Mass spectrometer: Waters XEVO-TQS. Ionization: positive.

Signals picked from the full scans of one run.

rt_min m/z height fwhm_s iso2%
4.44 520.182 1.2e7 7 -
4.44 519.734 1.2e7 6 -
4.44 520.374 1.1e7 6 -
4.44 519.670 1.0e7 8 -
4.44 519.606 9.7e6 7 -
4.44 520.438 7.7e6 6 -
4.44 519.542 7.2e6 6 -
4.44 520.502 7.1e6 7 -
4.44 520.758 6.0e6 6 -
4.44 520.630 5.8e6 6 -
4.44 520.566 5.8e6 6 -
4.44 521.014 5.0e6 5 -
4.44 520.950 4.5e6 7 -
4.44 521.142 4.4e6 6 -
4.44 520.694 4.2e6 6 -
4.46 519.798 1.2e7 7 -
4.46 520.054 1.1e7 8 -
4.46 519.478 3.7e6 4 -
4.51 128.022 3.8e6 97 -
4.56 172.954 5.5e6 46 -
4.66 489.843 4.7e6 6 -
4.66 127.958 4.0e6 23 -
4.68 490.099 5.9e6 6 -
4.68 490.291 4.2e6 7 -
4.68 489.587 4.2e6 4 -
4.68 490.163 4.1e6 8 -
4.68 489.651 4.0e6 6 -
4.68 489.715 3.9e6 6 -
4.68 489.779 3.9e6 7 -
4.68 127.830 3.9e6 28 -
4.70 604.220 5.0e6 4 -
4.70 490.035 5.0e6 7 -
4.70 490.227 4.9e6 5 -
4.70 489.971 4.1e6 9 -
4.70 603.900 3.9e6 4 -
4.70 604.028 3.8e6 5 -
4.71 603.964 5.0e6 6 -
4.71 489.907 4.8e6 6 -
4.71 603.836 4.6e6 5 -
4.71 604.092 4.5e6 4 -
4.71 490.419 4.3e6 5 -
4.71 603.772 4.2e6 5 -
4.75 563.641 1.0e7 6 -
4.75 563.705 9.9e6 7 -
4.75 564.409 8.0e6 7 -
4.75 564.473 7.0e6 5 -
4.75 564.601 5.4e6 6 -
4.75 563.513 4.8e6 8 -
4.75 564.793 4.8e6 7 -
4.75 564.985 4.8e6 5 -
4.75 192.091 3.9e6 11 -
4.75 564.921 3.7e6 5 -
4.76 564.089 1.5e7 6 -
4.76 564.025 1.5e7 5 -
4.76 563.961 1.4e7 6 -
4.76 563.897 1.4e7 5 -
4.76 564.281 1.4e7 6 -
4.76 564.217 1.3e7 6 -
4.76 564.153 1.3e7 5 -
4.76 563.769 1.1e7 7 -
4.76 563.833 1.1e7 7 -
4.76 564.345 8.0e6 7 -
4.76 563.577 7.5e6 7 -
4.76 564.665 6.1e6 5 -
4.76 564.537 5.9e6 6 -
4.76 565.177 4.9e6 7 -
4.76 565.049 4.8e6 4 -
4.76 564.729 4.6e6 6 -
4.76 564.857 4.3e6 7 -
4.78 565.113 4.2e6 4 -
4.85 181.082 4.2e6 58 -
4.85 174.170 3.7e6 59 -
4.90 149.272 4.5e6 12 -
4.90 149.528 3.8e6 39 -
4.96 647.936 4.4e6 4 -
4.96 74.386 4.0e6 10 -
4.98 647.808 4.3e6 7 -
4.98 647.872 4.1e6 4 -
4.98 647.744 4.1e6 7 -
4.98 648.064 3.8e6 4 -
5.00 534.007 6.1e6 8 -
5.00 534.071 5.6e6 6 -
5.00 533.751 5.5e6 6 -
5.00 533.687 5.1e6 6 -
5.00 648.000 4.8e6 5 -
5.00 534.455 4.1e6 4 -
5.00 533.623 3.9e6 7 -
5.00 648.128 3.8e6 4 -
5.00 648.256 3.8e6 6 -
5.01 534.327 7.3e6 5 -
5.01 534.199 6.6e6 5 -
5.01 534.135 6.0e6 5 -
5.01 533.815 6.0e6 6 -
5.01 534.391 5.5e6 4 -
5.01 533.879 5.4e6 7 -
5.01 533.943 5.4e6 6 -
5.01 534.263 5.2e6 6 -
5.03 608.061 1.6e7 5 -
5.03 608.189 1.5e7 6 -
5.03 608.125 1.5e7 6 -
5.03 608.253 1.4e7 5 -
5.03 607.805 1.4e7 6 -
5.03 607.997 1.3e7 7 -
5.03 608.381 1.2e7 5 -
5.03 607.933 1.2e7 7 -
5.03 608.317 1.2e7 6 -
5.03 607.869 1.1e7 6 -
5.03 607.677 1.1e7 6 -
5.03 608.445 8.8e6 5 -
5.03 607.549 7.8e6 5 -
5.03 608.509 7.6e6 6 -
5.03 608.573 6.8e6 5 -
5.03 608.765 5.5e6 7 -
5.03 608.637 5.4e6 6 -
5.03 609.213 4.9e6 5 -
5.03 608.701 4.8e6 5 -
5.03 609.149 4.5e6 4 -
5.03 608.893 4.4e6 5 -
5.03 608.829 4.3e6 5 -
5.03 175.322 4.0e6 20 -
5.05 607.741 1.2e7 6 -
5.05 607.613 1.1e7 5 -
5.05 173.786 4.0e6 118 -
5.05 176.410 3.8e6 22 -
5.06 175.514 3.9e6 32 -
5.08 453.232 1.5e7 10 -
5.08 453.488 1.0e7 10 -
5.08 452.592 9.1e6 13 -
5.08 453.552 6.6e6 12 -
5.08 454.192 5.8e6 11 -
5.08 453.936 5.2e6 11 -
5.08 475.058 4.4e6 12 -
5.08 173.978 4.4e6 50 -
5.10 453.104 1.9e7 11 -
5.10 452.976 1.8e7 10 -
5.10 453.040 1.7e7 10 -
5.10 452.912 1.5e7 10 -
5.10 453.360 1.4e7 10 -
5.10 453.296 1.4e7 12 -
5.10 452.720 1.3e7 12 -
5.10 452.656 1.3e7 12 -
5.10 453.424 1.2e7 9 -
5.10 452.528 6.0e6 11 -
5.11 452.848 1.7e7 11 -
5.11 453.616 7.7e6 12 -
5.11 454.320 5.8e6 10 -
5.11 453.808 5.2e6 10 -
5.11 453.872 4.7e6 12 -
5.11 454.256 4.6e6 10 -
5.11 474.802 3.9e6 9 -
5.11 474.866 3.8e6 10 -
5.11 454.384 3.8e6 15 -
5.13 452.784 1.5e7 11 -
5.13 453.168 1.5e7 11 -
5.13 453.744 5.7e6 9 -
5.13 453.680 5.2e6 11 -
5.13 454.128 4.9e6 14 -
5.13 454.064 4.8e6 10 -
5.13 474.994 4.2e6 14 -
5.13 174.042 4.2e6 203 -
5.13 474.738 4.0e6 8 -
5.15 475.122 4.6e6 12 -
5.15 454.000 4.5e6 12 -
5.15 474.930 4.2e6 13 -
5.16 475.314 4.2e6 8 -
5.16 175.962 3.8e6 30 -
5.25 692.035 4.1e6 4 -
5.25 691.907 4.1e6 5 -
5.28 651.840 1.2e7 6 -
5.28 652.160 1.1e7 6 -
5.28 577.914 1.0e7 5 -
5.28 577.850 9.9e6 5 -
5.28 651.648 9.6e6 5 -
5.28 578.042 9.5e6 6 -
5.28 652.224 9.3e6 5 -
5.28 577.978 9.1e6 7 -
5.28 578.106 8.7e6 7 -
5.28 578.170 8.6e6 6 -
5.28 578.298 7.4e6 6 -
5.28 577.786 7.1e6 7 -
5.28 578.234 7.0e6 7 -
5.28 577.722 7.0e6 6 -
5.28 652.608 6.4e6 5 -
5.28 578.362 6.1e6 7 -
5.28 577.594 6.1e6 6 -
5.28 652.672 5.1e6 5 -
5.28 651.584 4.7e6 6 -
5.28 652.736 4.5e6 4 -
5.28 653.120 4.1e6 5 -
5.28 651.520 3.8e6 4 -
5.28 578.682 3.8e6 5 -
5.28 577.530 3.7e6 5 -
5.30 651.904 1.1e7 6 -
5.30 651.968 1.1e7 6 -
5.30 652.032 1.0e7 6 -
5.30 652.096 9.3e6 6 -
5.30 651.712 8.5e6 6 -
5.30 652.352 8.4e6 6 -
5.30 651.776 8.3e6 6 -
5.30 652.416 8.2e6 6 -
